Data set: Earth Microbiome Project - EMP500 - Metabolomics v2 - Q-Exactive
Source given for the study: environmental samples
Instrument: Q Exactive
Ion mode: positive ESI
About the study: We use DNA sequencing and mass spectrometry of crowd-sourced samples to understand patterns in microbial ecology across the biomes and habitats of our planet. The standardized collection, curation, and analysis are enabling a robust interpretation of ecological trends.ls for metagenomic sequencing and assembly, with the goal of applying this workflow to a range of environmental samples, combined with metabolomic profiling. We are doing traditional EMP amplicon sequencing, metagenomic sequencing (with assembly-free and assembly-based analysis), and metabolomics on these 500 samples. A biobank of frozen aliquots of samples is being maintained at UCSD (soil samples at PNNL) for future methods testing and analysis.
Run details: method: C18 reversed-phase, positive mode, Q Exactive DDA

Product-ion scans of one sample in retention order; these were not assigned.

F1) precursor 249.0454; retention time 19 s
119.019; 125
129.003; 534
131.019; 53
143.019; 405
147.014; 1000
155.019; 294
159.014; 250
161.029; 266
171.013; 150
173.030; 324
177.024; 190
183.014; 48
185.029; 86
189.024; 584
191.040; 48
201.025; 42
207.035; 61
249.045; 466

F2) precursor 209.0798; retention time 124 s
57.038; 63
93.071; 60
125.059; 86
131.050; 80
145.101; 98
149.059; 135
149.097; 90
166.063; 105
172.865; 69
177.054; 125
178.063; 237
181.086; 140
191.106; 96
194.058; 129
203.937; 136
209.079; 1000

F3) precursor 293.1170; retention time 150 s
95.049; 37
171.126; 41
203.086; 40
211.075; 259
223.075; 67
229.101; 63
233.096; 107
237.092; 46
245.095; 43
247.112; 126
249.090; 68
250.099; 64
251.107; 458
257.096; 303
260.084; 53
265.122; 134
275.106; 1000
293.114; 655

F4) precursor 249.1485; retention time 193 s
105.070; 70
109.065; 79
111.080; 89
121.065; 66
123.081; 104
127.075; 70
131.085; 68
135.080; 75
139.075; 78
145.101; 73
163.111; 66
171.117; 120
189.127; 294
191.107; 187
207.138; 95
213.128; 79
231.138; 207
249.147; 1000

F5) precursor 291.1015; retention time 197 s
99.044; 62
105.070; 42
107.085; 52
131.085; 40
161.096; 43
163.112; 59
197.060; 128
202.077; 45
205.122; 76
217.101; 70
220.087; 46
235.112; 86
245.096; 213
249.090; 43
263.107; 928
273.091; 125
273.185; 69
291.097; 1000

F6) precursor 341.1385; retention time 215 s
107.049; 258
129.070; 398
137.059; 390
153.055; 126
159.080; 154
161.060; 508
167.070; 636
175.075; 549
187.075; 1000
221.096; 236
249.091; 316
266.094; 133
277.086; 213
281.116; 729
294.087; 124
309.113; 610
326.115; 119
341.136; 504

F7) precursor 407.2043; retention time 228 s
60.075; 25
93.069; 34
123.041; 55
167.068; 40
251.125; 682
265.137; 41
293.135; 80
389.189; 90
407.200; 1000

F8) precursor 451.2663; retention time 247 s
109.908; 27
111.021; 27
249.147; 35
251.126; 76
265.142; 41
303.122; 33
306.920; 33
309.168; 53
335.183; 141
393.227; 133
422.664; 31
433.260; 55
451.269; 1000

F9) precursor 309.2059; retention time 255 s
69.034; 76
71.049; 181
93.070; 65
95.086; 72
99.044; 464
109.065; 182
123.080; 104
127.112; 340
137.096; 101
145.101; 93
155.107; 136
163.112; 175
187.112; 134
193.122; 99
205.122; 1000
223.133; 599
273.185; 117
291.195; 433

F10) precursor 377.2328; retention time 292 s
71.049; 90
85.065; 81
95.086; 67
107.086; 143
109.065; 60
119.086; 70
123.081; 70
125.096; 331
127.112; 166
133.102; 63
149.096; 72
151.112; 62
155.107; 114
163.112; 65
165.128; 66
189.128; 90
209.155; 65
377.228; 1000

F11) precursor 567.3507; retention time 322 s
67.055; 57
69.070; 61
81.070; 85
89.060; 163
97.101; 92
123.042; 71
125.096; 100
133.086; 88
135.047; 58
189.112; 81
200.857; 72
239.273; 58
351.215; 121
477.967; 63
567.352; 1000

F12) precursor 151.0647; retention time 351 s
95.049; 19
96.052; 8
97.056; 6
105.033; 289
106.037; 222
107.039; 446
151.065; 1000

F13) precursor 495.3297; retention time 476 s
57.070; 17
69.071; 18
71.086; 19
81.070; 20
93.070; 20
95.085; 21
123.080; 21
124.869; 18
133.086; 33
193.795; 21
223.278; 18
270.102; 21
309.132; 49
365.193; 1000
393.188; 300
434.707; 18
439.194; 74
495.331; 515

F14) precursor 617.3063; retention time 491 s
167.068; 302
177.028; 183
179.068; 685
195.062; 194
251.126; 56
259.034; 685
269.136; 976
275.029; 298
287.102; 135
315.097; 878
331.092; 193
333.107; 77
351.141; 99
389.169; 309
515.234; 122
543.235; 112
561.244; 67
617.306; 1000

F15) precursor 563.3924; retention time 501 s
85.101; 31
89.060; 30
124.049; 105
155.087; 27
165.089; 160
207.103; 128
207.135; 1000
246.141; 30
249.146; 110
251.126; 124
267.156; 173
309.280; 61
337.724; 26
503.040; 32

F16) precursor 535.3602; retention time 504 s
95.085; 17
195.099; 227
197.077; 28
211.093; 33
287.197; 18
333.160; 13
335.219; 282
502.447; 17
508.786; 14
535.356; 1000

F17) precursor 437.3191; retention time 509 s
69.070; 435
81.070; 485
95.086; 549
109.101; 262
121.101; 318
135.117; 253
311.274; 296
324.281; 1000
419.333; 274

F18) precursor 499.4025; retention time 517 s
57.070; 45
81.070; 12
90.976; 14
95.049; 50
123.008; 12
139.039; 105
158.964; 16
165.018; 273
167.034; 109
183.029; 229
193.013; 22
211.024; 218
239.018; 77
257.029; 1000
258.032; 17
313.091; 13
489.880; 11
499.397; 168

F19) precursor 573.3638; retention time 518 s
51.956; 20
58.029; 22
95.049; 40
139.039; 71
165.018; 193
167.033; 68
183.029; 165
211.024; 166
239.018; 54
257.029; 1000
271.172; 26
313.091; 62
364.243; 32
444.091; 28
463.299; 32

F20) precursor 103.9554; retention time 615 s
62.538; 54
62.929; 1000
70.352; 61
75.832; 58
79.185; 55
84.540; 51
87.120; 52
88.794; 58
102.151; 70

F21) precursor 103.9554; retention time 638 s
51.164; 51
53.299; 42
62.929; 1000
65.703; 52
86.455; 57
87.338; 66

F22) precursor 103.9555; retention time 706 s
60.081; 17
62.929; 1000
80.940; 10
103.956; 17

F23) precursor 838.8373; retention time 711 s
68.881; 20
90.977; 415
101.024; 23
117.842; 21
158.964; 577
219.908; 24
226.952; 1000
294.938; 41
315.730; 23
362.926; 128
430.913; 90
718.708; 24

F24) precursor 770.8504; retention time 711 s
90.977; 461
158.964; 616
226.951; 1000
362.926; 159
476.258; 33
544.433; 31

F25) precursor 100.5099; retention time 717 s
55.055; 12
57.935; 334
58.943; 135
59.061; 85
59.931; 1000
72.937; 127
74.935; 13
75.946; 151
84.946; 13
88.004; 20
89.002; 283
90.948; 74
93.956; 121
98.007; 152
98.961; 24

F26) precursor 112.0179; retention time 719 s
70.942; 1000
71.930; 10
71.940; 73
72.937; 17
79.997; 14
88.004; 63
88.952; 581
89.002; 581
89.951; 14
97.009; 30
98.007; 300
106.963; 145
107.012; 13

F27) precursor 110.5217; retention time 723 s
55.935; 12
68.943; 11
72.937; 65
77.999; 171
87.004; 1000
88.004; 116
90.948; 46
96.009; 50
97.009; 42
108.958; 19

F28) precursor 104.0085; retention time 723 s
58.066; 15
60.987; 61
62.929; 559
78.997; 165
97.008; 1000
99.003; 74

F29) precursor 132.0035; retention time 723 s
62.929; 375
72.937; 1000
73.029; 47
88.004; 301
89.002; 139
90.903; 330
90.948; 586
97.009; 192
98.007; 94
99.003; 303
100.024; 25
103.955; 31
108.914; 39
108.958; 146
113.964; 603
115.964; 55
121.966; 342
122.019; 557

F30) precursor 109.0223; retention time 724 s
51.940; 20
67.055; 10
67.935; 1000
68.935; 30
68.943; 52
70.942; 11
72.937; 103
77.001; 41
77.999; 74
85.945; 52
86.006; 380
87.004; 669
88.952; 12
90.948; 77
95.012; 33
96.009; 58
103.956; 27

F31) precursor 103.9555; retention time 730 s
58.066; 28
60.987; 74
62.929; 223
78.997; 158
97.008; 1000
99.003; 66

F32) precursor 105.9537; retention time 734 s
50.039; 19
53.039; 36
54.042; 25
60.987; 49
64.928; 858
78.997; 174
84.906; 24
96.053; 157
96.085; 29
97.008; 1000
99.003; 112
101.998; 25

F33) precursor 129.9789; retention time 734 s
70.942; 142
71.930; 53
72.937; 27
77.999; 67
78.997; 33
86.006; 34
87.004; 1000
88.952; 205
89.940; 41
96.009; 149
97.008; 301
106.963; 59
107.950; 46
111.968; 107
113.964; 292
120.024; 85
125.961; 78
129.979; 54

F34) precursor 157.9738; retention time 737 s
55.935; 49
69.948; 28
70.091; 29
75.936; 32
78.997; 104
97.008; 426
98.004; 28
106.992; 420
109.143; 28
111.968; 57
112.112; 32
115.964; 35
116.961; 70
125.002; 1000
128.950; 57
129.979; 53
134.972; 74
146.961; 39
